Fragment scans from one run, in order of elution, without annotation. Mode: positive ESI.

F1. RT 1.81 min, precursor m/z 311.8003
[130.9987,49] [187.8959,50] [231.7348,51] [246.9396,69] [250.9496,50] [251.9216,50] [270.9247,83] [276.9149,100] [288.9300,55] [294.9262,60]

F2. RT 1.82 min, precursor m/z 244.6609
[98.9933,50] [129.1054,69] [130.0460,43] [130.0673,46] [136.9322,43] [155.9210,46] [175.0795,47] [200.9565,43] [222.9277,49] [230.9367,100]

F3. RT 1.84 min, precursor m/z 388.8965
[149.0252,65] [181.0948,48] [243.1359,43] [250.8708,41] [252.0069,40] [281.8844,44] [330.9304,78] [336.8727,63] [358.1396,41] [370.8882,100]

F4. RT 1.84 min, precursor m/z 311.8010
[169.1062,65] [186.1214,82] [225.1027,87] [234.9160,65] [242.9162,95] [254.0805,93] [270.1079,71] [278.9105,81] [291.9005,72] [294.9190,100]

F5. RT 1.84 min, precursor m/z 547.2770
[101.0723,82] [117.9623,59] [201.1279,64] [230.1229,89] [242.0974,71] [300.0442,62] [395.4880,100] [426.2401,59] [443.1229,66] [443.2360,73]

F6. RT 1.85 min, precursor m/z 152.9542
[104.0624,38] [116.9330,96] [118.9414,81] [120.9488,44] [123.0702,40] [134.9433,100] [134.9737,32] [135.1020,32] [136.1057,39] [152.9541,60]

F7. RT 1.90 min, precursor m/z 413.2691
[110.0772,24] [120.0858,26] [245.0886,26] [309.9706,23] [316.8576,37] [320.3862,26] [350.8722,24] [368.8837,28] [370.8890,100] [372.8813,29]

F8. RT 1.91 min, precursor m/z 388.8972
[149.0250,47] [290.9002,100] [293.9120,39] [294.9044,49] [300.9136,39] [307.8160,37] [335.8689,35] [360.2480,63] [370.8805,46] [371.8947,33]

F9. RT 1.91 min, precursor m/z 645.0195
[396.8367,91] [415.9081,86] [464.1331,100] [490.8234,83] [512.9229,100] [529.4470,89] [541.3229,92] [564.7698,91] [567.3694,97] [597.7687,81]

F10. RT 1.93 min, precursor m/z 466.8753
[115.0879,45] [280.1395,44] [335.0815,45] [338.0865,46] [357.2701,43] [365.3656,46] [370.8896,85] [371.8828,43] [388.8973,100] [407.8303,55]

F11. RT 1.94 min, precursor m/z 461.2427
[102.0562,59] [127.0841,60] [129.0652,60] [132.1035,100] [198.0891,60] [244.0989,61] [283.8558,70] [299.9132,70] [396.3769,65] [408.3448,62]

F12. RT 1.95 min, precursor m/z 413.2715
[170.0962,37] [271.2080,39] [286.9221,39] [289.6897,39] [292.9064,47] [332.8653,50] [334.8665,38] [352.8739,57] [354.8688,45] [370.8858,100]

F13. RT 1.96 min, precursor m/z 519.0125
[166.0917,41] [359.8780,48] [363.8645,35] [393.9162,47] [442.4955,98] [447.8443,50] [451.4937,46] [452.0013,39] [480.4948,51] [507.5014,100]

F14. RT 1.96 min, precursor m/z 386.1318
[228.2128,63] [255.1075,66] [294.9023,92] [299.9017,99] [300.3580,67] [305.8811,63] [316.7346,67] [334.1095,65] [337.8925,100] [350.8963,68]

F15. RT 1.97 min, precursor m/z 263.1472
[134.9436,91] [161.9626,63] [162.9341,66] [174.9715,86] [198.9207,100] [200.9534,58] [203.9238,62] [212.9214,59] [236.9557,91] [251.9152,58]

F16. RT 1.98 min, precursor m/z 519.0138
[143.0852,65] [196.1190,61] [300.1718,66] [405.3622,62] [410.1848,63] [412.8090,60] [451.5085,59] [496.3104,60] [499.2365,66] [507.5078,100]

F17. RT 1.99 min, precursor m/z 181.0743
[100.9514,18] [103.0569,20] [116.9312,48] [118.9414,18] [120.9795,30] [124.0519,100] [125.0554,28] [137.0300,18] [163.0706,21] [176.9827,28]

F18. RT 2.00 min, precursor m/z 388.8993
[149.0230,46] [197.1329,30] [213.0928,47] [231.0960,100] [233.9609,40] [276.8813,44] [299.9098,69] [330.9268,50] [337.9218,39] [370.8886,49]

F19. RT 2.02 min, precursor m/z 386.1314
[147.1174,62] [221.0838,62] [233.9030,65] [288.1133,71] [309.9005,62] [310.9139,100] [312.9174,94] [326.1148,62] [328.8592,62] [329.8945,75]

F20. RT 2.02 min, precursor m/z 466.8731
[334.8669,53] [341.3806,40] [350.8782,44] [352.8747,100] [353.1180,43] [358.8141,46] [368.8879,47] [370.8834,81] [372.8789,47] [418.8437,42]

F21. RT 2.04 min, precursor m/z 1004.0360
[523.0280,15] [765.5412,17] [777.2318,10] [809.8078,13] [846.2974,12] [850.7555,11] [936.3990,15] [943.9956,100] [945.0085,29] [946.0005,12]

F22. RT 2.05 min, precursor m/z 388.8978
[132.1022,56] [149.0250,100] [195.0789,80] [213.0871,49] [243.1364,57] [260.9124,45] [294.9004,48] [334.0477,46] [335.2163,46] [368.8852,47]

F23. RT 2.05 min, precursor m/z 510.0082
[358.8744,67] [370.8729,100] [384.6572,62] [398.1143,52] [402.4584,64] [413.2134,57] [441.6536,54] [458.8190,55] [463.3746,53] [506.7463,53]

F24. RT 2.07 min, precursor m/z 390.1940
[129.1013,84] [149.0241,85] [243.1339,84] [276.8889,95] [290.9002,100] [292.9022,94] [310.9218,69] [334.8666,79] [354.8889,86] [370.9024,78]

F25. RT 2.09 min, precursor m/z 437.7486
[155.0834,66] [159.0768,48] [215.1407,100] [234.0857,51] [241.1106,50] [330.9268,57] [339.4015,48] [341.9692,50] [353.3798,52] [380.2360,61]

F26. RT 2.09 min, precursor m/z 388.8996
[132.1043,100] [149.0231,66] [231.0991,51] [290.1302,59] [292.8893,37] [294.9038,59] [331.1912,39] [334.8557,46] [359.2477,40] [364.3582,65]

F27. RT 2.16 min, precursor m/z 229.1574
[116.0709,100] [138.9635,95] [141.9590,76] [147.9756,59] [161.9600,62] [168.9250,59] [174.9478,59] [187.9302,72] [196.9281,78] [212.9216,68]

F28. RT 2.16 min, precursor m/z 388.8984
[102.0548,49] [129.0674,31] [132.1027,40] [149.0255,100] [167.0832,85] [204.0176,30] [231.0972,44] [297.9038,29] [336.8761,45] [364.8902,33]

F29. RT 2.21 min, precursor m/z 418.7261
[136.0765,58] [189.0024,58] [192.0075,58] [227.1257,56] [229.1223,70] [302.8881,84] [332.1879,61] [338.9030,100] [347.3636,58] [368.8699,63]

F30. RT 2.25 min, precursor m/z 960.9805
[248.1327,49] [695.8717,63] [741.9976,100] [757.1833,48] [800.6421,56] [812.4718,57] [847.6817,51] [874.6807,52] [940.9966,81] [957.9710,48]

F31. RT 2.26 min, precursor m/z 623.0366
[323.8509,27] [393.9816,57] [422.1084,26] [423.1354,26] [428.8326,25] [456.1628,26] [476.8416,30] [477.9964,25] [540.0123,70] [623.0389,100]

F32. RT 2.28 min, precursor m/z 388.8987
[149.0280,100] [197.1320,47] [198.1449,34] [244.9204,31] [251.9374,34] [274.3372,32] [286.8884,40] [324.9155,29] [340.8770,34] [364.9206,33]

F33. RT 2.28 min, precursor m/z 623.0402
[129.1081,26] [244.1144,32] [269.9367,27] [317.1385,25] [407.2959,39] [468.0345,33] [477.9955,40] [537.6895,29] [540.0114,57] [623.0402,100]

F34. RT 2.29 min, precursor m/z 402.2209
[171.0840,75] [293.0699,69] [330.9015,64] [347.8719,66] [354.8816,96] [357.8722,100] [369.1782,73] [372.8828,66] [384.2046,85] [388.0331,71]

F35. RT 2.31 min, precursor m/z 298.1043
[117.9926,30] [135.9396,29] [136.0629,100] [143.0852,28] [147.9344,28] [163.9085,28] [194.9104,38] [204.9197,30] [230.9357,39] [251.9057,34]

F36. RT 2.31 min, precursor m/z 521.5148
[127.0921,41] [357.8722,47] [387.8528,41] [402.9536,48] [408.4615,54] [451.4957,100] [466.8340,47] [480.4787,55] [480.5297,52] [489.5236,49]

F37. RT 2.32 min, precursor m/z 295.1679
[120.0834,68] [136.0638,100] [181.0707,31] [194.9057,34] [218.8817,31] [240.9365,36] [241.0920,31] [260.8902,39] [260.9254,31] [278.9057,44]

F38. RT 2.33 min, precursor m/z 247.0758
[116.9347,61] [126.0364,72] [147.1174,64] [152.9556,63] [157.1037,72] [162.9366,100] [176.0657,67] [199.9165,76] [234.9360,71] [240.0209,70]

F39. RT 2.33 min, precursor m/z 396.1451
[120.0797,64] [132.1010,47] [149.0598,49] [166.0981,60] [185.0586,100] [259.1815,50] [312.9167,71] [362.8250,53] [374.9185,53] [378.8982,51]

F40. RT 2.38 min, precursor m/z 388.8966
[149.0246,100] [223.1345,72] [251.9089,65] [258.8805,79] [305.8951,65] [307.0343,64] [312.9185,81] [323.2101,75] [342.8862,69] [358.3581,64]

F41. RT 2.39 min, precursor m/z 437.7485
[98.0609,19] [127.0882,87] [129.1049,22] [155.0836,100] [244.1317,21] [252.1386,18] [283.1781,24] [312.1824,41] [380.2341,52] [409.2220,18]

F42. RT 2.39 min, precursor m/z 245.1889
[110.0709,100] [148.0216,63] [148.1160,66] [176.9450,62] [179.0465,66] [186.1106,71] [208.0627,64] [220.9447,62] [230.9229,63] [240.9931,85]

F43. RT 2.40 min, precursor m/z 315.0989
[115.0901,62] [164.0359,69] [266.0348,54] [267.1071,68] [270.9164,56] [276.9164,94] [290.9138,59] [296.9170,100] [297.9141,80] [312.9209,80]

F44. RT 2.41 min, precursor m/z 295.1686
[119.0508,60] [120.0801,37] [123.0443,39] [136.0769,100] [165.0569,32] [194.9072,38] [203.9778,33] [236.9108,39] [260.9202,50] [278.9079,30]

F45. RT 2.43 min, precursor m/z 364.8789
[129.1032,85] [136.0765,49] [169.0948,38] [177.1016,51] [199.1103,51] [244.1673,100] [247.1399,57] [283.0249,37] [306.8914,38] [347.2152,38]

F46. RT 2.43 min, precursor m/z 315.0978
[102.0531,67] [130.1028,100] [164.9548,75] [204.0716,58] [215.0999,70] [273.8958,69] [279.8664,58] [294.9138,84] [296.8845,64] [296.9218,72]

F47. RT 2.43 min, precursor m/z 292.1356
[110.0741,48] [123.0447,36] [129.1004,49] [136.0765,100] [160.1013,34] [165.0547,46] [182.0825,77] [188.0727,48] [260.9197,34] [262.1292,39]

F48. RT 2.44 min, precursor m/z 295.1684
[119.0511,73] [123.0483,70] [136.0764,100] [147.0419,60] [164.0963,48] [165.0557,71] [217.8818,37] [252.9144,62] [269.9117,42] [278.9060,39]

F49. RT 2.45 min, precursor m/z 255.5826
[136.0734,49] [155.0549,37] [183.9179,52] [213.0645,37] [213.9206,47] [218.9359,59] [230.9369,44] [234.9431,40] [235.9487,48] [236.9461,100]

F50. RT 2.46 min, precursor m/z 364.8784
[115.0888,42] [129.1051,81] [142.1037,38] [147.1134,90] [169.0929,43] [186.1232,47] [199.1128,71] [239.1214,39] [244.1652,100] [338.8884,43]

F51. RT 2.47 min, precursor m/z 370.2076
[116.0743,77] [129.1036,85] [187.1064,83] [199.1081,100] [231.1323,56] [244.1736,63] [295.1143,69] [297.9038,88] [315.2050,82] [358.7123,60]

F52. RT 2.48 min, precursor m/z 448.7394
[102.0522,52] [127.0893,56] [132.1014,46] [154.0454,42] [187.0694,47] [243.1528,44] [244.1332,100] [364.7154,40] [430.2350,45] [448.7365,46]

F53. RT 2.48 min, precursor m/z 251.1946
[112.0732,18] [129.1033,100] [130.1061,15] [147.1123,16] [205.0878,13] [209.9559,15] [216.9335,20] [224.0707,12] [234.9420,37] [238.9307,12]

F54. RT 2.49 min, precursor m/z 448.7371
[155.0809,29] [203.1417,39] [244.1314,31] [245.0784,100] [246.0824,25] [316.1170,39] [322.3293,25] [363.9822,25] [404.8575,27] [411.0801,25]

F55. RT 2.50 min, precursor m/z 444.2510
[132.1022,61] [203.0993,69] [203.1373,88] [230.1124,62] [241.1507,64] [245.0810,100] [316.1091,71] [328.0801,61] [417.9115,61] [425.2357,84]

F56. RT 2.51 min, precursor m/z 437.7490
[127.0880,85] [155.0828,100] [156.0853,16] [215.1394,14] [244.1336,26] [252.1344,19] [312.1836,19] [360.7101,18] [380.2357,30] [381.2385,19]

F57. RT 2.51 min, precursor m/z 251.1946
[129.1029,100] [130.0884,20] [147.1115,22] [197.1652,17] [200.1088,17] [216.9394,26] [225.1057,17] [225.1634,25] [234.9430,52] [242.1934,25]

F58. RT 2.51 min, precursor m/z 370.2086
[111.0461,26] [129.1038,100] [155.1169,33] [165.0545,26] [201.0635,26] [244.1636,94] [245.1707,31] [249.0992,41] [274.1065,27] [324.9622,26]

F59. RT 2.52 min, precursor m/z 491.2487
[155.0839,45] [230.1157,100] [231.1180,34] [243.1401,41] [260.1244,43] [345.6889,45] [359.1623,35] [439.2429,44] [468.2654,44] [469.2214,49]

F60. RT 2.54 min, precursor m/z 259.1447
[129.1020,53] [132.0810,35] [133.9802,37] [159.0929,56] [170.0631,100] [172.9695,31] [200.9288,39] [216.9339,28] [229.0999,31] [236.9484,34]

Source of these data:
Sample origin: Homo sapiens
Instrument: maXis
Clinical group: cystic fibrosis
Material: sputum
Extract: ethyl acetate then methanol
Method: Bruker maXis qTOF, positive mode, LC-MS/MS
Dataset: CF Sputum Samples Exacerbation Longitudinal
